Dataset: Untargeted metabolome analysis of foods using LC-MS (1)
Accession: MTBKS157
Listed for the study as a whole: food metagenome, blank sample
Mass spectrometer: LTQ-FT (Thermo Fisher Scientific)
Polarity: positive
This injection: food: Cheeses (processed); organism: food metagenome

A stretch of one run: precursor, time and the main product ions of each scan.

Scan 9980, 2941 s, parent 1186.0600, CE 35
864.8533:141 1034.7883:106 1098.5682:453 1118.9492:434 1124.6852:215 1145.8264:137 1151.0414:999 1151.9648:284 1159.0356:113 1159.9559:596

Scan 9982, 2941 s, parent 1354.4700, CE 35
1257.1011:200 1273.5276:400 1278.0525:365 1289.3430:252 1301.9016:345 1320.3583:216 1325.1455:999 1336.1633:620 1338.6517:653 1339.2617:212

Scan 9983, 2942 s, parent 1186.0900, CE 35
742.6188:114 807.9120:95 1011.9696:174 1076.3105:104 1094.6786:132 1139.6272:168 1145.7759:91 1149.0587:288 1151.1260:999 1152.0000:86

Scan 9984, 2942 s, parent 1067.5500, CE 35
658.9629:308 711.4094:410 917.4869:555 927.8237:486 937.2948:999 1001.6149:641 1021.5696:537 1045.1416:735 1048.5715:450 1049.5071:299

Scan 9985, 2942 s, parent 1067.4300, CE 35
454.4791:803 819.4993:556 870.6824:477 883.4536:869 930.4596:792 961.8302:922 1009.9736:720 1048.4263:496 1050.8167:704 1053.3770:999

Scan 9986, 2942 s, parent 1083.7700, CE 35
733.4733:351 776.9785:999 893.6833:357 927.2848:378 952.5614:338 953.8158:388 986.4208:501 1011.1299:385 1055.8120:334 1075.0255:624

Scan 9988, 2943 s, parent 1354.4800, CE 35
1151.8970:405 1241.7727:181 1273.7181:315 1278.5697:266 1288.9875:273 1299.7144:172 1316.1666:212 1320.4637:338 1325.4387:999 1336.2372:244

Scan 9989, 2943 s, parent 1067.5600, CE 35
484.3987:806 524.1842:907 770.4180:619 797.6787:722 884.5793:611 890.5770:792 988.5891:623 1044.5996:999 1048.4380:994 1049.8057:725

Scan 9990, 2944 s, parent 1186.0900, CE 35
726.3543:232 731.2219:552 975.7302:235 1098.6133:255 1121.5200:260 1151.4822:818 1157.3854:999 1160.2219:449 1160.9806:728 1168.5728:324

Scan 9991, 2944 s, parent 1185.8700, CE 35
906.2937:663 908.5619:914 1034.8865:614 1064.2380:490 1077.5601:742 1111.7849:999 1135.8970:768 1141.9016:735 1157.8914:593 1168.7703:471

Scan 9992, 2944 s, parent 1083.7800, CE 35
528.4440:201 810.5696:276 824.0681:370 913.1038:259 927.4768:195 986.5417:235 1000.7896:272 1009.7643:723 1065.9595:777 1074.7559:999

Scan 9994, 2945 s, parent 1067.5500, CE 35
373.4390:330 439.4814:540 670.2160:238 713.5028:281 724.4033:238 840.5066:331 948.4805:345 954.1885:353 1049.4753:999 1055.9412:318

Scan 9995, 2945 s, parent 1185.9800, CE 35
856.6100:554 931.1824:999 938.4131:514 940.8352:467 1037.7839:503 1065.9987:595 1115.7015:680 1157.6180:730 1167.9592:415 1168.7771:956

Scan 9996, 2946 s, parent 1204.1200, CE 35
722.2151:399 934.6521:298 976.6471:392 1064.7153:322 1096.7498:295 1132.6808:307 1171.6990:759 1185.6238:850 1186.8481:999 1187.7749:447

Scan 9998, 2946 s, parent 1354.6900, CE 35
1094.6493:248 1105.8782:308 1151.8994:245 1238.0859:254 1273.6735:267 1311.8989:362 1320.3303:480 1325.4966:679 1336.2123:165 1338.8281:999

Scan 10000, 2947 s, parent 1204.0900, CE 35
877.5999:293 976.6678:281 1082.4087:265 1101.0721:307 1118.4634:323 1159.8937:357 1175.9734:311 1177.2000:252 1185.7656:574 1186.7122:999

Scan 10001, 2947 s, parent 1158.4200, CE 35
604.2688:298 655.5842:381 682.6454:387 808.5330:540 852.1240:963 937.0602:302 1008.7069:496 1109.3191:707 1121.9552:999 1129.2869:380

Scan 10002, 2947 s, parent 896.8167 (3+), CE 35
728.3328:177 981.2791:244 1182.3613:652 1635.8634:165 1813.0365:447 1928.5559:214 1948.0676:685 1961.0226:194 1963.2916:301 1998.7963:999

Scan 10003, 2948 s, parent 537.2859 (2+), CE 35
166.0379:54 454.7281:106 491.3649:297 583.3596:475 735.3469:71 809.4431:206 908.5100:999

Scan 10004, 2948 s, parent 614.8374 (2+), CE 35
322.4423:286 435.3300:130 483.2761:161 509.9394:139 532.3646:999 662.4058:187 794.2715:197 907.4046:642 1063.5638:881 1082.9268:148

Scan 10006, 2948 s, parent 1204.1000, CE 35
719.4661:177 959.4751:172 965.4446:148 990.5167:158 993.7057:300 1003.8960:144 1118.8047:213 1175.8123:331 1185.9893:599 1186.8674:999

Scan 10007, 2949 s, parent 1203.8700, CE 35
613.8944:391 747.6080:373 771.4113:280 858.5370:439 1003.0542:383 1153.4532:325 1158.9927:370 1169.9753:970 1185.6716:999 1186.8986:794

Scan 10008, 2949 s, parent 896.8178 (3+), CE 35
326.2821:127 710.4324:78 728.4213:260 778.5705:94 981.0180:123 1182.2217:999 1189.6249:115 1635.7372:180 1923.8992:121 1967.9210:185

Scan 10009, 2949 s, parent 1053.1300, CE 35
666.6100:336 669.0807:225 809.7390:340 826.9313:413 939.5217:246 940.7462:999 980.9717:311 1017.5287:246 1034.9388:262 1035.6602:534

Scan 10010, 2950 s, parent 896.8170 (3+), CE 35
1877.9260:51 1938.9113:223 1943.0944:37 1945.6649:107 1946.8977:239 1953.0062:42 1966.4207:165 1979.2415:999 1980.2347:101 1992.2844:168

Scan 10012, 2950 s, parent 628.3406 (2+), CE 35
475.3190:493 540.0529:38 553.8397:87 603.3634:117 653.5242:153 716.3400:32 781.5414:999 826.3935:46 1007.5505:62 1106.6196:205

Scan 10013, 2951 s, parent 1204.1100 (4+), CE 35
1185.9025:95 1186.7405:87 1303.5214:53 1390.9667:64 1907.3551:59 1933.3185:999 1958.8719:224 1966.4760:57 1971.0052:124 1976.5265:54

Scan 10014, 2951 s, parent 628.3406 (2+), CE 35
475.2335:497 476.2336:79 553.9302:94 603.3331:138 653.4233:135 781.4719:999 782.5540:223 1007.5530:31 1106.5737:191 1107.5930:69

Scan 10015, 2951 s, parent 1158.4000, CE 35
682.4182:427 683.6277:505 961.3959:319 966.3284:663 1008.5549:999 1010.8357:453 1046.4718:341 1047.1230:322 1070.7144:825 1140.5198:688

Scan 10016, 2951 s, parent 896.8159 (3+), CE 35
326.1871:156 728.3493:219 980.8745:194 1182.1929:999 1472.7465:109 1635.9413:267 1968.9686:652 1991.6451:156 1996.3230:237 1998.9255:524

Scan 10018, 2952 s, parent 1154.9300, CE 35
726.8423:428 1037.7424:492 1054.8311:999 1055.5559:372 1108.6750:670 1116.9873:373 1129.8995:631 1135.5942:449 1136.9397:653 1137.6719:389

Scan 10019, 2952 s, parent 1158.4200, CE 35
682.4428:516 683.4971:685 1008.6001:999 1009.6128:532 1050.9915:363 1071.8174:341 1112.7290:432 1123.9480:651 1133.6512:382 1140.1609:613

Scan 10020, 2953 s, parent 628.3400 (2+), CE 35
455.5355:101 475.2415:579 588.9524:85 603.1338:86 611.6034:75 781.4658:999 826.2526:153 882.5176:103 908.6911:64 1057.5686:118

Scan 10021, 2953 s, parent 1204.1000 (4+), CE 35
1186.7506:235 1851.3494:244 1863.7922:132 1873.2574:133 1897.6663:157 1940.8289:458 1948.4323:232 1959.3998:156 1975.9388:215 1992.5021:999

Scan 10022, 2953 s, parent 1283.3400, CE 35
742.7221:350 1151.7906:474 1152.5872:334 1194.3149:479 1224.1835:369 1230.8010:679 1238.4060:431 1248.2985:308 1260.7289:999 1264.5713:550

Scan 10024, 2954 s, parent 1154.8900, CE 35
516.0394:323 569.3152:466 626.1979:252 697.3984:216 874.4008:284 1033.6996:379 1056.9618:377 1082.8652:369 1111.8147:239 1137.1829:999

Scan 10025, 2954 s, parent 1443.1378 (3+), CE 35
1900.4615:191 1929.6027:126 1952.6501:184 1967.2614:262 1970.3990:266 1972.8523:999 1982.0100:678 1985.7103:152 1989.6472:324 1995.9169:304

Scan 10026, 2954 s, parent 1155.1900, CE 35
574.3496:583 1055.8110:579 1057.4160:356 1077.3232:445 1085.3254:640 1119.3331:999 1128.0146:718 1130.5079:471 1137.5653:920 1138.5238:375

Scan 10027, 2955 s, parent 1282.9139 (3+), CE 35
1259.3041:139 1260.3457:119 1387.9725:152 1412.8063:182 1438.5586:173 1813.9818:382 1873.2162:125 1968.2802:999 1969.6017:223 1985.4425:140

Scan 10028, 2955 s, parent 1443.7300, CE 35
1094.7214:206 1151.8149:391 1152.6687:149 1283.2881:568 1307.7039:133 1315.4302:133 1388.0283:305 1406.0626:351 1414.3065:999 1422.1285:483

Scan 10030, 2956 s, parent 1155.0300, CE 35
671.7994:427 1009.9408:481 1033.6088:548 1054.8154:722 1055.6493:528 1080.4841:481 1131.6311:619 1136.4419:783 1137.3381:613 1139.1763:999

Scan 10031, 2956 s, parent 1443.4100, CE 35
1202.2723:400 1283.3472:205 1308.3141:158 1328.4734:802 1399.0992:138 1413.9163:316 1415.0422:999 1418.8123:665 1425.6283:147 1426.2585:139

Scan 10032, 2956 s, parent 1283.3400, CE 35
898.7405:431 1188.8469:416 1208.8823:572 1226.0413:552 1231.0569:878 1257.0321:999 1258.2769:566 1259.0724:710 1260.4586:783 1265.3411:458

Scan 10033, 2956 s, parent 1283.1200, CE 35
952.6672:646 1045.6349:449 1094.7695:497 1225.6986:493 1236.3993:965 1237.2141:495 1256.2501:999 1258.2810:639 1260.8469:564 1265.4290:437

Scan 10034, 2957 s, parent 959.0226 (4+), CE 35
988.1238:137 1003.0881:138 1504.4240:106 1779.9266:109 1930.5397:128 1970.4374:140 1973.0485:999 1978.5402:276 1981.0490:149 1989.6578:217

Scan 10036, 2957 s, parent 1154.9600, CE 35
695.9024:155 905.6659:202 992.7620:257 994.7979:167 1009.2393:151 1036.6399:191 1055.8040:999 1120.4189:180 1136.7991:968 1137.7178:682

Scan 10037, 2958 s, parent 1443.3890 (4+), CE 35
1775.1541:128 1853.0056:113 1893.3723:185 1920.7841:133 1947.3929:473 1950.1957:222 1972.2711:692 1987.2611:153 1989.7013:462 1999.0306:999

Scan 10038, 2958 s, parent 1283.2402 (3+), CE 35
1257.1793:170 1887.4348:321 1945.2157:178 1968.8405:164 1974.6975:206 1976.8776:226 1978.9318:696 1985.1263:531 1987.5250:999 1993.2156:367

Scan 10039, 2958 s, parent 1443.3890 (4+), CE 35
1283.4769:437 1414.3475:765 1468.4120:468 1484.6110:652 1492.8011:999 1520.8506:856 1543.0614:810 1586.0990:779 1680.1879:730 1935.0211:689

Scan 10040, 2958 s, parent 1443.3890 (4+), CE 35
1414.5040:484 1484.7328:815 1492.9688:573 1521.0381:645 1543.2128:774 1586.3295:999 1680.4323:878 1710.6979:462 1920.5734:926 1999.7664:960

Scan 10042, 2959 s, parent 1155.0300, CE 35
884.2941:415 896.8909:999 909.7072:532 983.3927:473 1015.7163:581 1037.8235:369 1055.8906:435 1136.1111:449 1136.8651:802 1137.7603:606

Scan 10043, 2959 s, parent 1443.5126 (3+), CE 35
1891.8401:117 1929.6781:143 1953.6703:188 1966.4005:480 1967.2786:237 1972.4171:999 1974.8724:710 1976.3514:203 1981.7970:330 1985.6667:447

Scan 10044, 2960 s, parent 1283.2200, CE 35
910.6890:252 1035.0077:280 1072.6011:232 1081.2920:215 1128.0630:297 1222.4330:216 1223.3157:328 1238.9359:367 1243.6711:999 1259.4854:461

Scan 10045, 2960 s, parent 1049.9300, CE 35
695.5693:352 732.3642:401 793.7507:407 869.3276:335 909.0702:786 911.5226:999 920.8790:333 978.6414:493 1031.7136:999 1032.6357:967

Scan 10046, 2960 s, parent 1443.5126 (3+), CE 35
1283.5784:563 1414.4381:710 1484.6934:576 1492.9448:783 1520.8218:817 1543.1552:999 1586.2384:761 1680.4705:581 1984.3549:507 1990.6310:991

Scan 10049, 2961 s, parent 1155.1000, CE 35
731.0817:198 898.8534:242 1009.8599:279 1055.8596:286 1102.3804:224 1107.9286:238 1120.6984:269 1131.0139:438 1136.3434:999 1137.7363:439

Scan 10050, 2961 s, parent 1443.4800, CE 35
1099.2483:388 1160.5498:220 1233.6310:249 1239.3479:504 1364.8743:407 1404.3784:817 1408.1370:168 1414.6891:999 1421.5181:574 1426.7683:258

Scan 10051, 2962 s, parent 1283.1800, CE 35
573.3726:473 615.6523:471 843.9966:379 930.0453:377 1125.8792:469 1194.8763:643 1205.1749:498 1223.2972:396 1241.2920:828 1261.1633:999

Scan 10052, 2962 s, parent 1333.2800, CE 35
849.5724:258 876.6511:354 917.4592:253 993.8424:255 1122.6682:934 1204.2770:368 1275.0504:260 1304.9385:407 1314.7168:999 1315.7812:531

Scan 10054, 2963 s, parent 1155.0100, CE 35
798.4685:177 906.6327:226 907.7052:204 980.6278:249 1037.7173:574 1055.7297:484 1120.9144:286 1136.7076:495 1137.9585:999 1142.6371:256

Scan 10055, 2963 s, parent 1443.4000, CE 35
1201.7476:675 1204.1498:496 1284.7191:537 1322.3015:558 1344.1666:493 1369.5784:368 1397.5754:302 1399.9819:803 1415.0968:904 1422.9562:999

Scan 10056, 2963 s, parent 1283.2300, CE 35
881.7927:330 1088.0291:420 1118.5206:364 1151.8433:843 1194.8215:415 1203.1223:503 1237.4186:419 1250.0676:390 1259.1537:498 1260.4053:999

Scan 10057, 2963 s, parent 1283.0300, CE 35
1109.0071:245 1129.2911:245 1136.5883:279 1154.6360:235 1201.8647:256 1244.2385:237 1247.6776:178 1262.0247:181 1264.8557:215 1266.0151:999

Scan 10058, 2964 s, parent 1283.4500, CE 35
569.2863:302 698.3083:317 833.5338:470 838.6603:273 964.5696:265 1023.5079:368 1163.0157:593 1201.5571:265 1230.6259:290 1242.4822:999

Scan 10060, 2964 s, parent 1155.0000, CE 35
889.4160:421 947.6632:573 1054.8616:298 1056.0890:405 1094.2551:368 1098.8735:335 1120.5404:715 1123.9429:600 1136.9946:999 1137.8076:282

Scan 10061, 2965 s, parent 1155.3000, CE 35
948.1061:440 1055.5840:788 1078.6654:560 1091.9429:421 1092.6395:450 1120.7981:999 1126.4652:475 1132.0627:582 1137.7922:556 1141.3175:546

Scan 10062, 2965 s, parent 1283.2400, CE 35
1161.9115:676 1191.2310:464 1222.6365:433 1243.6475:546 1250.8656:558 1255.7561:377 1257.6257:743 1258.9965:999 1260.4225:496 1266.5507:494

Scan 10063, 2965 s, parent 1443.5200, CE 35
799.5744:193 1137.7350:203 1232.3326:356 1237.5442:288 1381.3503:405 1391.2406:259 1405.0552:231 1414.8459:999 1421.8824:621 1425.9056:701

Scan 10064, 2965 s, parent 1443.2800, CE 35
701.5482:342 952.6284:225 1156.8181:235 1246.3956:214 1319.5381:215 1343.3789:579 1372.1086:290 1414.9014:999 1420.6018:252 1421.8495:421

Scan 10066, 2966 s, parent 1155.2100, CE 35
1009.6322:267 1022.9309:287 1055.8894:439 1120.7375:379 1123.8109:385 1131.7693:360 1134.2791:561 1136.4739:999 1137.5547:344 1138.6752:241

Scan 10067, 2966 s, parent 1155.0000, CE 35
617.5649:339 948.3010:415 985.3926:318 1055.6448:904 1056.6687:403 1071.4968:559 1110.3135:412 1119.7925:380 1136.8723:580 1137.6260:999

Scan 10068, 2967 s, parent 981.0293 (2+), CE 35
326.2867:114 778.5248:78 1183.5790:132 1635.8048:999 1903.4205:78 1925.3171:56 1934.3893:43 1940.1483:324 1943.4989:73 1949.1906:118

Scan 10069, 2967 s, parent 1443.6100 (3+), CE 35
1414.4403:181 1883.9308:401 1944.8405:182 1951.8933:181 1960.2289:369 1972.7772:254 1977.9797:216 1988.0280:397 1993.4965:380 1999.8484:999

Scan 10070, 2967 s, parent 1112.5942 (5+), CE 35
1825.2791:354 1892.2327:199 1933.7977:140 1934.5295:999 1959.5989:465 1967.2833:132 1972.9924:217 1977.8611:132 1985.2345:443 1995.9210:463

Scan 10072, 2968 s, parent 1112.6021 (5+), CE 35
1888.7859:225 1894.7877:136 1905.3732:180 1924.6625:141 1927.9935:202 1938.1628:124 1973.0844:969 1976.1947:999 1981.2125:188 1993.3674:860

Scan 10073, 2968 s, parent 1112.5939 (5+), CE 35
1158.1365:81 1871.5355:79 1905.3484:148 1924.7776:132 1927.6669:226 1939.6111:160 1957.9049:74 1979.9042:109 1982.7867:999 1997.6488:85

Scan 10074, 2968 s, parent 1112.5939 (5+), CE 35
1887.3834:55 1913.9440:76 1927.6121:76 1939.0627:168 1946.5784:115 1955.1215:113 1967.6447:100 1982.8434:85 1987.0812:999 1994.5471:132

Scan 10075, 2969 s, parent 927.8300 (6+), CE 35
796.4881:490 868.4170:395 902.4377:441 1057.5793:422 1850.1261:624 1901.1793:378 1915.4221:999 1950.2019:526 1959.4343:383 1970.7083:581

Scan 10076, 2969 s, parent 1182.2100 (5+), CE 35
1831.4998:330 1926.4167:142 1939.9022:953 1946.1292:292 1957.4783:192 1980.0223:152 1987.9149:128 1993.0040:999 1995.3478:314 1998.6381:220

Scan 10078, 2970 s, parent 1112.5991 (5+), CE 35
1082.8406:204 1126.5579:149 1880.7428:519 1919.9552:269 1964.7535:417 1976.2010:307 1980.2841:203 1984.2825:999 1991.1531:361 1998.1205:880

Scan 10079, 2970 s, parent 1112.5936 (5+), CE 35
1082.7117:96 1915.7644:162 1922.4514:127 1948.1926:911 1953.6902:121 1955.4587:265 1970.8660:137 1982.7377:421 1994.7841:999 1997.4825:88

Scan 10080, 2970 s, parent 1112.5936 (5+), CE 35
1865.9218:115 1936.7501:927 1949.3420:158 1964.2433:999 1967.0375:74 1968.9821:103 1976.5745:116 1984.1002:244 1987.3539:478 1997.5021:315

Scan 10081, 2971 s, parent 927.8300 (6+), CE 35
868.5634:559 1122.2836:998 1862.2626:999 1869.0022:527 1952.7678:815 1955.1130:568 1965.8870:968 1981.5143:594 1984.5587:530 1995.4000:626

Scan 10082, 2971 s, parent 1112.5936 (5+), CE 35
1082.8702:466 1126.7673:219 1157.9128:639 1879.5079:467 1956.6686:581 1967.9203:377 1970.5433:307 1974.3558:999 1980.8068:199 1990.5394:746

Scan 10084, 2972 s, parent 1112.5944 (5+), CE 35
1082.9016:632 1157.8800:352 1825.0990:609 1935.9167:734 1937.9620:344 1940.8580:999 1950.3683:457 1975.7961:580 1989.6614:363 1997.1708:495

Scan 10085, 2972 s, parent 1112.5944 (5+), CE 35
1838.9882:93 1911.1547:147 1921.1908:219 1942.9601:92 1973.9242:999 1983.7375:106 1988.2987:181 1989.8137:101 1997.0492:242 1997.8029:155

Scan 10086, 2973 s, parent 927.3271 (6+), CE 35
1730.2386:136 1877.5162:135 1924.2473:999 1939.9534:345 1952.6555:709 1986.5431:178 1989.2579:80 1991.5066:184 1992.7223:133 1997.9275:178

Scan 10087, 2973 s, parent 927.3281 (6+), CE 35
1805.6281:739 1908.1639:514 1934.1495:296 1944.4290:552 1957.4642:999 1960.0704:928 1968.0536:369 1976.6292:388 1995.6063:301 1998.8484:840

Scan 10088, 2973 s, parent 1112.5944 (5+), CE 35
1815.2732:85 1829.7322:93 1864.6176:178 1909.5194:264 1938.1183:297 1951.3531:94 1956.8835:85 1969.3497:372 1978.7394:677 1983.8728:999

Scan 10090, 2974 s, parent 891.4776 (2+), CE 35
628.4008:598 725.4890:984 746.4075:380 799.4845:486 873.5425:999 908.7955:356 1057.6989:719 1156.3418:603 1230.6508:394 1481.0895:419

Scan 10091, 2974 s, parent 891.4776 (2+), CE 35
626.3643:30 707.4775:332 725.4189:563 816.9955:101 1057.5679:999 1156.5721:57 1307.6495:61

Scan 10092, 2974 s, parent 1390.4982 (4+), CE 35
1894.7616:236 1898.4203:342 1964.5541:191 1979.2078:329 1982.3484:257 1991.7771:287 1993.4519:999 1994.0836:475 1994.6956:563 1996.6414:244

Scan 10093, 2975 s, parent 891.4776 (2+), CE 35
626.4536:39 707.4939:422 708.4771:117 725.4415:647 726.5217:121 817.1445:133 1057.5793:999 1058.5591:395 1156.5963:94 1255.6399:36

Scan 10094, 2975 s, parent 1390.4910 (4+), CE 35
1858.1075:104 1965.5310:135 1966.6248:140 1974.6759:84 1976.9969:699 1978.7367:203 1980.2639:999 1982.4430:220 1986.2213:262 1992.6910:122

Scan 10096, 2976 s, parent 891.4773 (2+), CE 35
626.4119:35 707.4628:324 725.4383:565 816.9196:67 1057.5645:999 1156.5657:70 1307.7599:50

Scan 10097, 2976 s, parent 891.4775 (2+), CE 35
453.4615:682 643.4161:724 649.6038:543 754.7420:593 863.4767:999 874.4763:499 1057.8840:590 1670.9000:923 1727.6622:597 1738.1879:371

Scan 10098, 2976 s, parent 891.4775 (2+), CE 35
626.4429:46 707.4489:351 708.4962:81 725.4303:617 726.4291:120 817.1613:95 1057.5822:999 1058.5692:339 1156.5515:72 1307.6718:46

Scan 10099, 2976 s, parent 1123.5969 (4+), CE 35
1086.3025:115 1892.3005:115 1897.0197:223 1913.5909:113 1917.0936:457 1962.4579:999 1963.8915:659 1972.0989:274 1977.6771:365 1980.4788:97

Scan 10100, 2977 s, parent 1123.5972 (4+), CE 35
1922.3942:282 1923.5878:674 1929.1757:999 1935.5837:615 1940.1549:864 1956.5963:420 1965.8925:656 1969.2424:451 1979.8671:574 1986.4283:909

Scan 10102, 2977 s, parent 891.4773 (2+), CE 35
626.4268:33 707.4670:351 725.3963:563 816.9052:63 1057.5869:999 1156.5728:85 1307.6044:46

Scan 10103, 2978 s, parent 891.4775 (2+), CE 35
663.7584:393 707.4571:641 750.6490:448 863.5861:536 992.6887:255 1052.5383:318 1057.7274:790 1659.9794:301 1667.3444:863 1766.4237:999

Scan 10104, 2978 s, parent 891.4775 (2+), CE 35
626.4241:59 707.4611:392 708.4710:112 725.4232:607 726.3957:159 817.1824:68 1057.5820:999 1058.6102:351 1156.6422:74 1307.6920:38

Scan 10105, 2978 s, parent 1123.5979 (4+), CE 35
1834.7094:65 1904.2581:58 1911.8578:68 1935.9861:464 1940.7203:999 1953.2405:150 1958.9392:124 1964.5533:198 1986.7242:61 1991.6819:372

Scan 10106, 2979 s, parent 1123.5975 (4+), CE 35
1909.4070:106 1919.3177:140 1929.8630:118 1933.7644:105 1954.1425:301 1972.7585:193 1984.9930:118 1990.2330:80 1994.4420:664 1995.1720:999

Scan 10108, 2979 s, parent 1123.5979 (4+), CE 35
1912.0393:424 1930.5846:264 1940.0260:596 1950.0787:180 1972.1522:330 1985.4557:400 1987.1951:199 1988.7609:999 1995.1003:249 1998.2640:224

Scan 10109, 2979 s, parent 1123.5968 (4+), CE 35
1891.4330:48 1909.5139:74 1922.5978:59 1946.0946:82 1962.8113:45 1980.4143:38 1985.8314:35 1991.5370:48 1993.4310:207 1999.9686:999

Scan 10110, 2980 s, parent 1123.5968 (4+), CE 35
1901.5793:353 1922.2087:999 1931.6490:175 1933.3718:145 1940.4791:151 1951.3585:253 1972.1849:514 1976.3717:114 1982.0837:119 1984.1946:381

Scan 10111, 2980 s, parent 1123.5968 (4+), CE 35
1882.0432:83 1885.9415:191 1954.8356:999 1962.5685:54 1965.8610:180 1969.3363:90 1983.0173:104 1985.5070:231 1991.8129:222 1993.6409:180

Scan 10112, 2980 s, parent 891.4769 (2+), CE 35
707.4872:381 708.5229:282 709.4600:105 725.3897:460 726.4289:427 727.4583:127 817.8831:162 1057.5735:429 1058.6182:999 1059.6440:558

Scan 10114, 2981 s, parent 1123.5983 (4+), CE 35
1853.4148:69 1875.3016:82 1914.1168:999 1926.9011:68 1942.2194:145 1965.5079:88 1967.2460:143 1981.2372:156 1987.1526:168 1991.1188:464

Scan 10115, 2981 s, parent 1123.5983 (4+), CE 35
1807.3655:999 1907.9340:576 1933.1383:203 1949.3585:627 1978.8248:244 1980.7737:162 1982.9836:256 1991.3708:124 1994.7039:161 1999.9250:128

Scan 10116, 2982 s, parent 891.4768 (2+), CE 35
707.4708:435 708.4807:360 709.5355:130 725.4416:425 726.4460:489 727.4489:172 808.6906:123 1057.6229:543 1058.6024:999 1059.5403:705

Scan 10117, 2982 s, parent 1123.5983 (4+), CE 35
1086.9915:664 1710.5588:226 1718.6877:305 1871.5476:999 1872.2332:210 1886.7981:316 1901.4220:510 1951.1277:213 1971.3176:564 1994.1364:961

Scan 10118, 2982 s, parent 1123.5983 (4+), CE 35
1889.2214:200 1926.3302:999 1931.6273:201 1935.9305:158 1955.8087:58 1972.2244:111 1974.2545:58 1980.6349:532 1993.0834:136 1998.2748:44

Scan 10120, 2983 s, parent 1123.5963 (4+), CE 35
1839.5465:162 1849.8373:169 1906.2999:182 1907.2892:474 1942.4296:174 1958.7985:351 1966.6771:416 1972.9006:260 1986.3713:999 1988.4896:888

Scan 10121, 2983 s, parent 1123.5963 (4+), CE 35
1921.8744:99 1942.1295:753 1963.1482:242 1967.3724:427 1974.5251:851 1978.1447:370 1980.5671:588 1984.1003:999 1984.9716:85 1996.2404:375

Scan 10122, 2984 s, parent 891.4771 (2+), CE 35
707.4257:452 708.5187:391 709.4577:122 725.4161:628 726.4155:480 727.4285:176 817.9764:160 1057.6207:439 1058.6263:965 1059.5544:999

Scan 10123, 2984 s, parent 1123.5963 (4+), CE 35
1086.8799:999 1146.3220:514 1202.8656:333 1915.0343:740 1924.2855:504 1958.5829:341 1964.4176:287 1971.6515:298 1974.7228:496 1991.3215:317
